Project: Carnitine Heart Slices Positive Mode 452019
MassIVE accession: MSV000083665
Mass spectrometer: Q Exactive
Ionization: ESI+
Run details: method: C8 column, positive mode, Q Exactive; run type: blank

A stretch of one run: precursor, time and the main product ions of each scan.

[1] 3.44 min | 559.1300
- over 25%: 559.1303
- up to 5%: 55.0251	55.0809	57.0707	59.0499	89.0604	89.1113	91.0578	112.0580	148.9369	225.0414	226.0409	303.1888	373.1004	453.0762	454.2664	540.0569

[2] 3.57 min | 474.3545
- over 25%: 474.3553
- 5 to 25%: 89.0602
- up to 5%: 57.0705	64.9781	71.0861	73.0292	79.0546	80.9483	87.0444	184.8877	332.2602	384.0846

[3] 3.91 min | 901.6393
- over 25%: 901.6401
- up to 5%: 342.8292	361.6661	598.9851	805.9982

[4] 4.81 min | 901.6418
- over 25%: 901.6400
- 5 to 25%: 69.9191
- up to 5%: 68.0971	80.1153	81.0706	131.8315	149.9869	296.2312	318.8506	344.2746	390.1207	408.4483	653.0709	735.0706

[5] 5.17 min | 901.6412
- over 25%: 901.6401
- up to 5%: 73.8201	104.3826	129.3624	134.8439	153.5015	770.4527

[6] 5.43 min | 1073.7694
- over 25%: 1073.7679

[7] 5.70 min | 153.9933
- over 25%: 78.9994	88.0046	89.0023	111.0204	112.0181	115.9641	117.9596
- 5 to 25%: 71.9408	72.9376	79.9971	90.0010	91.0092	97.0098	98.0076	100.0145	101.0113	112.9669	113.0167	113.9638	116.9727	133.9746	135.9700	138.9800	140.9754
- up to 5%: 80.9958	92.0064	118.9674	119.9571

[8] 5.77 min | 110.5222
- over 25%: 77.9993	87.0044	88.0047	89.0023
- 5 to 25%: 78.9994	79.9969	97.0097	98.0079
- up to 5%: 72.9373	98.9621

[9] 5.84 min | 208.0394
- over 25%: 84.9601	115.9642	125.9863
- 5 to 25%: 116.9725	117.9596	143.9968	165.9910	184.0016
- up to 5%: 68.9433	74.9383	85.9636	98.9617	102.9706	118.9674	133.9748	137.9646	153.9594	155.9751	156.9906	158.9863	167.0131	167.9865	185.9972

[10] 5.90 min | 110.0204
- over 25%: 77.9993	87.0045	88.0046
- 5 to 25%: 78.9995	86.0067	89.0027	97.0100
- up to 5%: 72.9377	77.0016	90.9480	96.0096	99.0139	110.0201

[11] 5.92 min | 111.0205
- over 25%: 77.9993	87.0044
- 5 to 25%: 88.0046	89.0023
- up to 5%: 72.9376	78.9994	79.9969	86.0068	90.9480	96.0095	97.0097	98.0073	99.0131	111.0205

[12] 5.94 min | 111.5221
- over 25%: 77.9993	87.0044	88.0046
- 5 to 25%: 89.0023	97.0097
- up to 5%: 68.9941	72.9375	78.9993	90.0086	90.9480	96.0095	98.0074	99.0138	110.0202
